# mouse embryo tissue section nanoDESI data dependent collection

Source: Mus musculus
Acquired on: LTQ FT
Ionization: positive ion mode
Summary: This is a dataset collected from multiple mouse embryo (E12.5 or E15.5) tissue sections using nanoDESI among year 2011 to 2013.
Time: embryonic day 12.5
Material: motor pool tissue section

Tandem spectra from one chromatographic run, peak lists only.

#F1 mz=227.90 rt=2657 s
91.011	4
96.066	3
111.125	2
115.029	2
122.931	2
138.956	1
139.832	3
140.939	36
142.059	2
148.910	2
151.090	4
152.160	2
158.902	43
159.982	4
161.976	1
162.974	1
167.181	3
169.062	26
170.099	11
181.031	7
182.976	100
183.955	7
192.073	3
195.112	15
196.093	2
209.158	10
210.123	9
219.215	1

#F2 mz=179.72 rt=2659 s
68.898	1
78.891	8
83.995	5
88.073	2
91.110	9
100.993	100
104.099	3
118.976	7
119.874	3
121.025	8
133.084	19
134.016	8
135.181	10
135.944	98
136.869	12
137.963	5
147.099	5
148.092	4
161.995	58
163.082	7
170.164	6

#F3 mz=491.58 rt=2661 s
161.075	6
240.272	6
309.168	6
333.009	8
345.687	11
351.162	6
355.035	8
379.069	8
387.451	8
401.890	6
403.290	8
405.050	17
407.017	7
423.056	10
427.331	7
429.776	6
431.442	34
432.318	13
433.277	27
445.260	67
446.268	20
447.365	18
448.484	8
453.659	6
458.355	15
459.334	100
460.517	15
473.471	6

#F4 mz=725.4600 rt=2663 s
347.757	6
459.159	6
501.514	10
521.525	7
542.900	10
543.567	28
552.559	5
559.141	5
578.673	6
599.342	8
600.605	23
601.503	7
607.516	5
635.466	9
650.702	10
658.011	5
663.545	8
664.721	22
665.511	48
666.510	64
667.515	100
678.606	13
681.466	90
682.287	6
683.491	11
692.708	5
693.653	9
701.417	7

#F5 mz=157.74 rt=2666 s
57.007	1
68.984	1
69.997	2
71.054	1
72.102	20
74.099	2
75.067	1
78.983	28
85.098	3
89.055	100
93.984	3
96.970	14
97.983	3
100.042	3
102.054	3
112.052	24
113.034	52
114.057	75
115.107	2
125.114	51
126.139	6
138.970	11
140.058	5
141.173	8

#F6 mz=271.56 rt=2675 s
110.029	7
111.075	58
127.058	18
135.000	87
136.071	19
137.127	9
140.050	64
141.031	22
143.089	11
151.069	7
158.167	40
159.176	12
172.031	9
181.025	22
185.228	14
186.051	7
193.248	13
197.000	21
203.036	100
203.958	8
210.910	16
213.041	17
214.187	10
225.107	91
227.097	10
239.071	18
240.152	12
253.136	16

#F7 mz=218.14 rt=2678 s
63.023	3
80.997	8
83.931	2
85.033	80
88.100	14
90.903	19
106.087	4
110.971	5
112.133	5
118.938	10
128.117	4
129.139	17
136.877	3
147.150	9
148.049	4
149.180	7
149.989	25
158.000	23
159.091	57
161.174	5
171.214	7
175.199	16
185.232	24
190.211	2
190.916	6
199.046	6
200.161	100
204.255	3

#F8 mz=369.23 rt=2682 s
186.048	3
190.877	2
222.055	8
232.980	3
237.230	2
241.280	15
254.156	6
257.090	3
258.775	2
259.932	2
281.038	2
284.164	2
285.024	2
295.706	2
301.123	4
309.206	3
310.070	2
311.165	2
322.954	3
324.384	100
325.237	11
327.111	2
336.189	3
337.229	9
350.332	3
351.277	8
352.141	3
352.756	2

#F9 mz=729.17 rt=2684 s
523.548	5
524.579	1
545.459	18
546.592	7
669.437	100
670.454	29

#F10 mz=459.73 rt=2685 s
233.233	23
235.098	34
280.203	20
291.327	25
310.770	25
313.132	34
327.169	38
333.091	21
339.366	17
347.142	100
363.260	19
368.968	51
373.290	16
385.256	17
386.886	21
391.147	64
392.122	29
397.896	25
399.199	55
401.325	52
413.097	99
414.327	28
415.281	37
417.374	28
427.316	73
440.768	20
441.469	47
442.391	36

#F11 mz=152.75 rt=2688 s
67.093	1
69.031	23
83.037	2
84.985	3
90.960	2
92.029	1
120.905	1
134.102	2
135.137	100
137.123	11
138.071	3

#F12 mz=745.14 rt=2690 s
461.450	1
478.436	1
489.472	2
515.609	2
517.511	1
561.112	4
562.305	1
571.439	1
603.571	1
683.661	1
684.666	18
685.413	100
686.453	28
713.537	2

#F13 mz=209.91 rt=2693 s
71.980	5
94.943	4
97.001	7
105.096	4
110.963	8
122.853	4
126.129	10
131.937	35
135.076	20
137.165	20
138.129	7
139.095	7
140.073	8
141.067	12
141.991	8
143.021	5
146.039	100
148.932	19
150.020	30
151.077	42
163.170	16
164.992	15
166.039	12
177.085	99
178.183	24
181.029	7
192.176	47
193.177	48

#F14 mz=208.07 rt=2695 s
69.057	8
81.117	5
87.035	6
91.112	6
111.021	7
122.967	30
127.048	8
137.039	24
138.896	10
139.976	43
147.000	77
148.065	82
149.039	18
150.033	44
151.101	9
161.060	7
163.153	64
164.170	6
165.013	10
166.059	19
172.219	6
175.180	35
176.083	20
177.116	7
179.126	12
189.203	26
190.097	100
191.116	24

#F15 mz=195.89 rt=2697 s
69.000	11
81.025	10
96.993	2
109.012	5
118.123	20
121.070	10
123.131	5
127.052	8
134.021	13
135.079	42
135.898	9
137.093	25
139.179	8
148.043	7
149.065	19
150.048	5
151.082	5
152.068	29
153.019	10
159.886	3
163.125	39
165.082	11
166.091	8
167.132	11
177.047	48
178.141	36
179.215	100
181.224	4

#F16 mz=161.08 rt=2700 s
60.036	100
72.082	1
83.026	6
84.963	3
101.068	76
102.109	20
103.096	51
116.102	4
130.143	2

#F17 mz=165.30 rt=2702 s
69.052	2
74.096	3
75.033	6
78.944	2
92.956	8
94.074	3
100.084	4
102.081	4
105.027	6
120.072	100
121.047	25
123.002	3
124.997	1
131.024	2
132.146	1
136.064	4
146.075	2
146.946	13
148.099	8
149.061	9

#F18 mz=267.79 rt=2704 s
114.959	10
141.081	7
149.146	6
162.971	38
164.032	10
169.939	5
179.090	35
181.128	99
182.203	10
193.045	12
194.996	26
197.172	7
199.060	11
200.151	28
207.161	20
208.160	8
209.152	60
210.266	13
212.172	12
221.046	7
223.081	100
224.140	25
225.247	5
230.117	7
235.180	19
236.139	12
249.179	34
250.138	17

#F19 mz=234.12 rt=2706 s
85.021	46
86.058	37
96.917	53
98.870	16
106.901	12
133.093	8
149.028	8
150.163	11
159.151	7
163.164	21
165.019	51
166.028	53
167.159	11
171.203	10
173.108	48
174.049	100
175.174	14
176.091	40
177.022	9
186.206	7
187.196	27
188.191	16
189.977	12
191.205	8
203.230	29
215.118	64
216.109	50
216.978	32

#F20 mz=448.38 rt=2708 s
199.101	19
288.807	25
291.162	18
312.195	33
313.356	16
331.178	26
335.142	29
337.269	78
357.154	31
363.230	19
372.420	22
375.221	17
378.981	29
379.946	38
380.984	16
387.389	34
389.282	100
390.193	30
391.322	41
401.147	33
402.149	37
402.908	18
415.182	53
416.450	23
417.326	40
429.196	54
430.095	75
431.302	27

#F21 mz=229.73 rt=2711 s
69.954	7
82.989	8
107.958	6
110.982	12
114.061	6
125.071	100
127.059	17
128.945	4
132.041	12
139.081	15
142.076	20
143.083	11
151.200	7
152.137	7
153.038	4
154.985	20
159.056	4
161.025	6
162.162	8
169.074	12
170.187	4
171.097	3
173.157	4
185.132	17
193.057	4
197.005	32
198.128	7
211.129	9

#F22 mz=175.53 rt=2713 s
60.078	37
62.952	2
77.099	2
95.099	1
100.989	2
104.137	2
112.067	10
114.107	3
116.148	36
117.126	7
118.153	1
129.023	10
130.130	28
131.092	29
132.020	20
133.145	6
134.112	35
140.129	2
143.103	3
147.107	28
148.020	3
157.120	100
158.083	86
161.069	2
165.086	1

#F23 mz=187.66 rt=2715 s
68.948	3
83.013	1
95.943	2
100.039	12
100.997	1
111.095	8
112.010	2
113.980	9
117.102	12
119.957	3
124.054	23
124.940	2
127.095	2
128.915	2
141.111	2
143.074	8
144.133	2
155.022	8
156.188	4
156.847	6
168.977	13
170.134	14
171.197	100

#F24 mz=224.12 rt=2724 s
78.878	5
94.881	4
112.844	5
126.983	5
134.005	3
135.059	5
136.880	3
138.076	3
153.072	15
155.128	31
156.001	8
156.971	4
162.120	3
163.095	23
165.143	51
166.135	20
177.152	34
178.172	15
179.108	42
179.982	4
181.078	12
191.083	100
192.110	33
193.191	13
195.238	13
205.128	25
206.061	59
207.148	49

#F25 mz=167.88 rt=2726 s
68.950	89
74.087	2
76.018	7
82.952	1
83.960	2
90.030	90
95.000	6
96.994	3
99.008	2
104.131	2
107.050	13
108.073	7
109.096	46
121.146	68
122.010	7
123.166	11
124.131	2
125.076	11
126.120	6
135.025	25
136.044	19
137.038	6
137.991	4
140.119	6
149.071	20
150.085	100
151.039	18
152.192	5

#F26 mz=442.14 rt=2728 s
305.082	4
305.944	8
307.084	3
311.106	3
315.140	38
316.134	11
316.982	7
327.992	3
329.159	6
330.104	2
353.109	4
358.004	2
367.254	4
372.904	9
373.985	10
381.211	4
384.131	3
385.292	4
395.137	4
396.090	7
397.311	3
399.269	100
411.470	3
413.283	16
415.392	3
423.096	9
424.183	10
425.261	3

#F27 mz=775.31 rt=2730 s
370.966	1
390.382	2
463.432	1
491.422	1
516.926	1
517.552	1
518.619	1
519.666	2
545.535	2
591.344	3
592.109	2
633.578	5
634.538	1
646.223	1
650.625	1
651.647	2
714.647	25
715.514	100
716.541	28
731.509	29
732.625	11
742.510	1
743.669	9
756.576	1

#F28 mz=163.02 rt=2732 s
60.009	79
61.071	3
84.967	8
102.090	30
102.980	100
103.996	5
120.014	3
121.043	3

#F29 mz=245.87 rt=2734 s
83.093	8
84.970	58
100.037	7
112.101	17
120.067	6
124.982	7
126.995	26
129.157	15
132.087	12
134.165	16
140.911	87
157.162	9
159.069	5
167.127	11
176.905	49
178.007	22
185.076	12
186.008	18
187.061	100
187.953	11
198.891	10
200.090	14
201.141	26
208.261	6
213.011	16
214.119	7
227.187	38
228.176	22

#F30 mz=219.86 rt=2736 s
82.914	9
86.064	2
90.965	3
105.036	6
127.019	3
132.879	3
135.043	3
141.081	5
145.109	22
147.138	4
147.981	2
149.111	8
151.001	100
152.068	2
156.891	4
158.067	2
159.007	9
160.136	5
173.026	26
175.136	4
176.897	3
183.001	3
187.108	6
188.179	4
191.154	9
201.020	14
202.173	6
203.039	2
